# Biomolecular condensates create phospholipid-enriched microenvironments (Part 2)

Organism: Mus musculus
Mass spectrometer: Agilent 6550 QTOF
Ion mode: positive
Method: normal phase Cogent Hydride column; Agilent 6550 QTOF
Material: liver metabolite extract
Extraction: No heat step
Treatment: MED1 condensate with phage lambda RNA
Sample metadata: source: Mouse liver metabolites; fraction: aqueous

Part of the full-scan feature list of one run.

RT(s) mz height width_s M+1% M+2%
554 285.2 1.8e4 6 - -
554 333.1 1.6e4 4 - -
555 386.3 2.1e4 8 - -
556 376.2 3.0e4 10 - -
556 388.3 2.8e4 9 - -
556 372.3 2.1e4 7 - -
556 332.2 1.9e4 7 - -
556 458.4 1.7e4 5 - -
556 446.3 1.4e4 4 - -
557 532.3 3.3e4 12 - -
557 346.2 3.3e4 6 - -
557 391.3 3.1e4 28 - -
557 430.4 2.7e4 9 - -
557 402.3 2.6e4 6 - -
557 416.3 2.5e4 8 - -
557 196.1 2.5e4 8 - -
557 402.3 2.5e4 9 - -
557 430.3 2.4e4 9 - -
557 388.3 2.3e4 9 - -
557 416.3 2.2e4 8 - -
557 344.2 2.1e4 8 - -
557 330.2 2.1e4 7 - -
557 358.3 2.1e4 8 - -
557 444.4 2.0e4 7 - -
557 390.2 2.0e4 7 - -
557 444.3 1.9e4 7 - -
557 372.3 1.9e4 8 - -
557 432.3 1.8e4 6 - -
557 414.3 1.7e4 7 - -
557 414.4 1.6e4 6 - -
557 316.2 1.6e4 7 - -
557 446.3 1.6e4 6 - -
557 428.3 1.4e4 5 - -
557 472.4 1.4e4 4 - -
558 374.3 3.0e4 10 - -
558 386.3 2.1e4 7 - -
558 145.1 2.0e4 14 - -
558 400.3 1.9e4 7 - -
558 404.3 1.9e4 7 - -
558 374.3 1.8e4 7 - -
558 488.4 1.8e4 4 - -
558 418.3 1.7e4 7 - -
558 404.3 1.7e4 4 - -
558 418.3 1.7e4 5 - -
558 400.3 1.4e4 5 - -
558 460.3 1.2e4 4 - -
559 647.1 2.5e4 6 - -
559 458.3 1.7e4 7 - -
559 432.3 1.7e4 6 - -
559 649.1 1.5e4 4 - -
559 188.1 1.4e4 7 - -
564 190.1 3.1e4 23 - -
564 703.0 2.2e4 9 - -
564 705.0 1.8e4 5 - -
564 452.1 1.6e4 4 - -
565 206.1 3.2e4 5 - -
567 643.1 1.9e4 9 - -
568 701.0 2.0e4 5 - -
568 297.3 1.6e4 19 - -
569 283.3 1.7e4 18 - -
570 269.2 2.7e4 22 - -
570 227.2 2.3e4 36 - -
570 61.0 1.8e4 11 - -
570 415.2 1.7e4 12 - -
571 262.1 1.9e4 9 - -
571 654.3 1.8e4 16 - -
572 241.2 2.6e4 23 - -
572 255.2 2.4e4 20 - -
572 364.1 2.2e4 6 - -
572 285.2 2.1e4 20 - -
572 299.3 2.0e4 26 - -
573 251.0 2.8e4 37 - -
573 222.1 2.2e4 12 - -
573 268.1 2.0e4 9 - -
573 271.2 1.8e4 24 - -
573 306.1 1.6e4 5 - -
573 297.3 1.6e4 5 - -
574 121.1 2.6e4 56 - -
574 333.1 2.6e4 5 - -
574 313.3 2.0e4 25 - -
574 236.1 2.0e4 36 - -
574 274.1 1.9e4 23 - -
574 387.0 1.8e4 12 - -
575 177.1 3.3e4 20 - -
575 147.1 2.8e4 17 - -
575 210.1 1.8e4 9 - -
576 279.1 3.1e4 6 - -
577 176.1 3.0e4 60 - -
582 656.1 3.0e4 4 - -
582 146.1 2.8e4 23 - -
584 201.1 3.1e4 4 - -
593 89.1 2.9e4 9 - -
596 318.3 2.6e4 5 - -
597 641.1 2.5e4 4 - -
599 176.1 2.6e4 5 - -
600 106.0 3.3e4 5 - -
600 203.1 2.8e4 4 - -
605 291.2 2.9e4 23 - -
608 703.6 2.8e4 7 - -
608 340.1 2.6e4 5 - -
608 176.1 2.4e4 7 - -
610 131.1 3.3e4 21 - -
610 689.1 2.6e4 4 - -
611 59.1 3.0e4 7 - -
611 224.1 2.3e4 6 - -
611 504.3 2.1e4 5 - -
612 306.1 3.4e4 8 - -
613 262.2 2.9e4 11 - -
616 351.1 3.2e4 16 - -
616 240.1 2.4e4 5 - -
618 173.1 3.3e4 12 - -
622 544.3 3.2e4 4 - -
629 84.0 3.2e4 6 - -
632 333.1 2.7e4 4 - -
636 351.2 3.2e4 16 - -
636 249.1 3.2e4 8 - -
636 129.1 2.4e4 5 - -
637 131.1 3.4e4 10 - -
637 60.0 2.6e4 10 - -
640 173.1 2.9e4 14 - -
656 161.1 3.2e4 20 - -
671 173.0 3.1e4 4 - -
674 268.2 3.2e4 5 - -
676 191.1 3.4e4 6 - -
676 173.1 3.0e4 26 - -
680 159.1 3.4e4 23 - -
682 145.1 3.3e4 8 - -
685 265.0 2.6e4 6 - -
689 60.0 2.7e4 18 - -
689 238.2 2.0e4 5 - -
691 224.1 3.0e4 14 - -
692 254.2 2.5e4 7 - -
692 366.2 2.5e4 4 - -
692 224.2 2.0e4 8 - -
694 196.1 3.2e4 11 - -
694 232.1 2.6e4 5 - -
694 202.1 2.6e4 4 - -
694 169.1 2.2e4 5 - -
695 210.2 2.8e4 5 - -
695 252.2 1.8e4 6 - -
697 260.2 3.4e4 5 - -
698 508.2 3.0e4 5 - -
698 192.2 2.8e4 4 - -
704 198.2 3.1e4 20 - -
706 739.2 1.9e4 4 - -
706 350.2 1.7e4 9 - -
708 155.2 1.8e4 4 - -
711 274.2 1.6e4 5 - -
712 150.1 1.8e4 4 - -
712 317.1 1.7e4 63 - -
712 905.1 1.4e4 5 - -
714 168.1 2.8e4 7 - -
714 343.3 1.1e4 4 - -
715 309.0 2.7e4 98 - -
715 915.2 2.3e4 42 - -
716 473.3 2.3e4 82 - -
716 609.1 1.1e4 8 - -
716 371.3 1.1e4 5 - -
718 921.2 3.0e4 34 - -
718 297.1 1.3e4 4 - -
720 247.1 1.3e4 12 - -
721 129.1 1.3e4 14 - -
722 132.1 1.4e4 4 - -
731 165.1 1.6e4 6 - -
734 60.0 1.7e4 68 - -
739 304.2 3.2e4 10 - -
740 695.4 2.4e4 102 - -
741 901.2 2.5e4 39 - -
753 170.1 1.6e4 4 - -
754 235.1 1.7e4 4 - -
754 785.2 1.5e4 6 - -
755 159.1 3.4e4 32 - -
756 744.1 1.6e4 4 - -
759 124.1 1.4e4 7 - -
768 915.2 1.8e4 33 - -
788 901.2 2.6e4 91 - -
799 321.1 2.3e4 132 - -
803 332.2 2.8e4 5 - -
807 159.1 2.1e4 41 - -
813 329.1 2.8e4 79 - -
817 276.1 2.7e4 4 - -
819 304.2 3.1e4 7 - -
824 288.1 3.2e4 7 - -
836 426.1 2.1e4 4 - -
861 233.1 2.7e4 187 - -
880 372.1 2.2e4 11 - -
885 174.1 3.3e4 298 - -
898 173.1 2.2e4 22 - -
920 104.1 2.2e4 4 - -
1015 385.1 2.4e4 4 - -
1140 629.2 2.0e4 66 - -
1145 393.1 1.0e4 19 - -
1147 368.1 1.5e4 72 - -
1152 651.1 1.2e4 30 - -
1153 359.0 1.7e4 44 - -
1155 64.0 2.6e4 71 - -
1156 105.0 2.5e4 47 - -
1161 318.1 1.9e4 83 - -
1166 393.1 1.1e4 9 - -
1167 236.1 1.0e4 9 - -
